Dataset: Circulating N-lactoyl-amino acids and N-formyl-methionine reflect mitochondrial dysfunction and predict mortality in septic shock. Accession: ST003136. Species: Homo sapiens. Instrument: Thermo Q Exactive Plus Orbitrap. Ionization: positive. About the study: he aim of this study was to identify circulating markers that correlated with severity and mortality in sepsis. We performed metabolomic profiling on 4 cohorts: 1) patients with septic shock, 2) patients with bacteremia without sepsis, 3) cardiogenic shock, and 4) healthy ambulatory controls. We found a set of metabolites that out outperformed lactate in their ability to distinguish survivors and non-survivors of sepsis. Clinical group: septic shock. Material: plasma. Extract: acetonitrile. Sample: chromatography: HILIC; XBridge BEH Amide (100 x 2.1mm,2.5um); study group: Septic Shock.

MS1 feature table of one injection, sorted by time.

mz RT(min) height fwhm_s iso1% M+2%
223.096 3.43 2.1e5 9 - -
181.086 3.43 1.3e5 9 - -
79.006 3.43 1.3e5 8 - -
299.237 3.43 9.1e4 10 - -
351.066 3.43 7.4e4 5 - -
367.223 3.43 7.4e4 6 - -
152.057 3.43 7.1e4 6 - -
100.112 3.46 1.2e6 5 7 -
430.222 3.46 9.1e5 9 25 -
124.087 3.46 3.2e5 89 - -
175.054 3.46 3.0e5 9 - -
137.071 3.46 1.9e5 35 - -
156.077 3.46 1.8e5 10 - -
211.071 3.46 1.7e5 9 - -
181.061 3.46 1.7e5 10 - -
122.096 3.46 1.4e5 12 - -
97.028 3.46 1.3e5 9 - -
248.128 3.46 1.2e5 9 - -
514.337 3.46 1.2e5 10 - -
278.069 3.46 8.9e4 9 - -
585.270 3.46 6.1e4 5 - -
240.123 3.46 6.0e4 6 - -
83.085 3.46 5.7e4 7 - -
114.128 3.46 5.4e4 5 - -
290.105 3.46 4.8e4 15 - -
119.126 3.46 4.6e4 23 - -
201.087 3.46 4.6e4 6 - -
125.164 3.48 4.9e5 4 - -
139.050 3.48 4.3e5 10 8 -
159.051 3.48 1.7e5 7 - -
111.055 3.48 1.6e5 16 - -
530.275 3.48 1.1e5 7 - -
160.133 3.48 1.1e5 16 - -
122.024 3.48 1.0e5 9 - -
165.076 3.48 9.3e4 9 - -
164.057 3.48 8.8e4 10 - -
254.118 3.48 6.9e4 7 - -
361.274 3.48 6.2e4 9 - -
318.227 3.48 5.9e4 10 - -
176.092 3.48 5.8e4 20 - -
372.201 3.48 5.7e4 16 - -
233.128 3.48 4.9e4 7 - -
259.093 3.50 2.6e5 9 10 -
111.092 3.50 2.3e5 6 - -
121.040 3.50 1.4e5 11 - -
224.128 3.50 1.2e5 11 - -
127.073 3.50 7.8e4 9 - -
206.102 3.50 6.7e4 9 - -
128.143 3.50 5.9e4 5 - -
223.071 3.50 5.7e4 7 - -
603.293 3.54 3.0e5 5 35 -
91.054 3.54 2.9e5 7 - -
621.303 3.54 2.1e5 5 - -
102.128 3.54 1.5e5 7 - -
377.145 3.54 1.4e5 9 - -
583.324 3.54 1.0e5 5 - -
601.335 3.54 7.5e4 6 - -
103.021 3.54 7.1e4 10 - -
130.159 3.54 6.9e4 39 - -
110.071 3.54 6.9e4 39 - -
638.329 3.54 6.0e4 5 - -
151.087 3.54 5.0e4 6 - -
258.170 3.56 1.0e6 21 15 -
126.066 3.56 6.5e5 7 - -
150.113 3.56 6.3e5 7 - -
154.072 3.56 4.0e5 10 - -
133.032 3.56 3.9e5 9 - -
285.027 3.56 1.6e5 9 - -
90.091 3.56 8.0e4 56 - -
182.052 3.56 7.7e4 7 - -
115.021 3.56 5.9e4 9 - -
298.115 3.58 3.1e5 9 - -
244.093 3.58 1.6e5 9 - -
445.054 3.58 1.4e5 18 - -
579.293 3.58 1.3e5 7 - -
207.049 3.58 1.3e5 9 - -
416.316 3.58 1.3e5 10 - -
597.303 3.58 1.2e5 5 - -
584.258 3.58 7.3e4 6 - -
174.033 3.58 7.2e4 7 - -
112.051 3.60 1.2e6 9 4 -
808.904 3.60 9.7e5 9 23 4
158.118 3.60 3.7e5 9 8 -
182.067 3.60 3.6e5 7 - -
485.268 3.60 3.5e5 5 - -
227.175 3.60 1.5e5 6 - -
548.234 3.60 1.4e5 7 - -
419.551 3.60 8.5e4 20 - -
83.049 3.60 7.8e4 16 - -
385.129 3.60 6.8e4 5 - -
95.024 3.60 6.1e4 18 - -
104.053 3.60 4.8e4 14 - -
327.126 3.60 4.5e4 6 - -
259.104 3.62 8.6e5 7 12 -
192.069 3.62 2.9e5 14 - -
177.127 3.62 2.8e5 5 - -
167.091 3.62 2.1e5 9 - -
388.196 3.62 2.1e5 9 - -
197.129 3.62 1.8e5 10 - -
110.035 3.62 1.6e5 7 - -
129.055 3.62 1.1e5 15 - -
150.058 3.62 1.1e5 11 - -
149.096 3.62 8.5e4 15 - -
418.553 3.62 7.8e4 16 - -
606.060 3.62 7.6e4 20 - -
199.046 3.62 7.3e4 12 - -
417.554 3.62 7.1e4 12 - -
127.075 3.62 6.5e4 24 - -
87.985 3.62 6.4e4 6 - -
144.102 3.62 5.7e4 20 - -
184.118 3.62 5.3e4 7 - -
549.064 3.62 4.9e4 18 - -
146.064 3.62 4.7e4 11 - -
708.074 3.62 4.6e4 18 - -
342.044 3.64 1.1e6 20 - -
84.044 3.64 1.1e6 9 - -
245.150 3.64 1.1e6 6 12 -
393.050 3.64 9.6e5 21 - -
179.041 3.64 9.2e5 21 - -
91.054 3.64 6.9e5 7 - -
509.335 3.64 5.4e5 5 27 -
464.192 3.64 5.3e5 6 29 -
287.044 3.64 4.9e5 20 - -
389.056 3.64 4.7e5 21 - -
193.122 3.64 3.0e5 6 - -
181.038 3.64 2.8e5 21 - -
79.228 3.64 2.7e5 21 - -
344.041 3.64 2.6e5 21 - -
551.062 3.64 2.5e5 27 - -
79.006 3.64 2.1e5 17 - -
79.450 3.64 2.0e5 21 - -
147.065 3.64 2.0e5 13 - -
369.154 3.64 1.8e5 6 - -
432.311 3.64 1.6e5 5 - -
289.041 3.64 1.6e5 20 - -
334.092 3.64 1.5e5 18 - -
127.061 3.64 1.4e5 6 - -
872.076 3.64 1.2e5 21 - -
111.044 3.64 1.0e5 17 - -
341.044 3.64 1.0e5 21 - -
107.049 3.64 9.9e4 8 - -
78.784 3.64 9.5e4 20 - -
79.672 3.64 9.4e4 17 - -
234.041 3.64 9.1e4 20 - -
165.091 3.64 8.4e4 8 - -
283.008 3.64 8.0e4 7 - -
285.006 3.64 6.9e4 6 - -
720.055 3.64 5.6e4 22 - -
713.092 3.64 5.5e4 15 - -
141.999 3.64 5.0e4 6 - -
177.043 3.66 9.7e5 21 - -
226.107 3.66 6.3e5 6 - -
369.129 3.66 4.8e5 6 19 -
199.083 3.66 4.7e5 12 8 -
225.123 3.66 3.0e5 6 - -
332.243 3.66 2.4e5 8 - -
301.139 3.66 2.1e5 10 19 -
232.044 3.66 1.6e5 23 - -
230.046 3.66 1.5e5 21 - -
157.072 3.66 1.5e5 11 - -
254.102 3.66 1.4e5 6 - -
244.131 3.66 1.4e5 6 - -
478.197 3.66 1.3e5 11 - -
630.421 3.66 1.2e5 8 - -
414.300 3.66 1.2e5 7 - -
97.065 3.66 8.8e4 22 - -
219.076 3.66 8.5e4 20 - -
176.071 3.66 8.4e4 5 - -
199.144 3.66 7.8e4 17 - -
315.134 3.66 5.7e4 20 - -
128.082 3.66 5.6e4 7 - -
366.549 3.66 4.9e4 10 - -
158.154 3.68 7.6e5 5 - -
319.165 3.68 7.5e5 8 18 -
181.072 3.68 4.1e5 12 - -
148.043 3.68 2.9e5 7 - -
145.032 3.68 9.1e4 17 - -
88.064 3.68 8.3e4 23 - -
150.055 3.68 6.5e4 8 - -
136.076 3.70 1.3e6 5 - -
304.129 3.70 1.2e6 5 16 -
448.050 3.70 1.2e6 21 - -
499.056 3.70 1.0e6 21 - -
391.053 3.70 1.0e6 21 - -
285.047 3.70 8.1e5 20 - -
497.059 3.70 7.9e5 21 4 -
266.116 3.70 7.7e5 5 - -
501.053 3.70 7.6e5 20 - -
442.059 3.70 6.1e5 20 - -
552.060 3.70 5.9e5 20 - -
707.076 3.70 5.8e5 24 - -
283.050 3.70 5.1e5 20 - -
395.047 3.70 5.1e5 20 - -
450.047 3.70 4.8e5 21 - -
554.057 3.70 4.8e5 20 53 52
553.058 3.70 4.5e5 18 - -
171.076 3.70 4.2e5 6 - -
83.060 3.70 3.9e5 13 - -
503.050 3.70 3.4e5 25 - -
721.055 3.70 3.2e5 24 - -
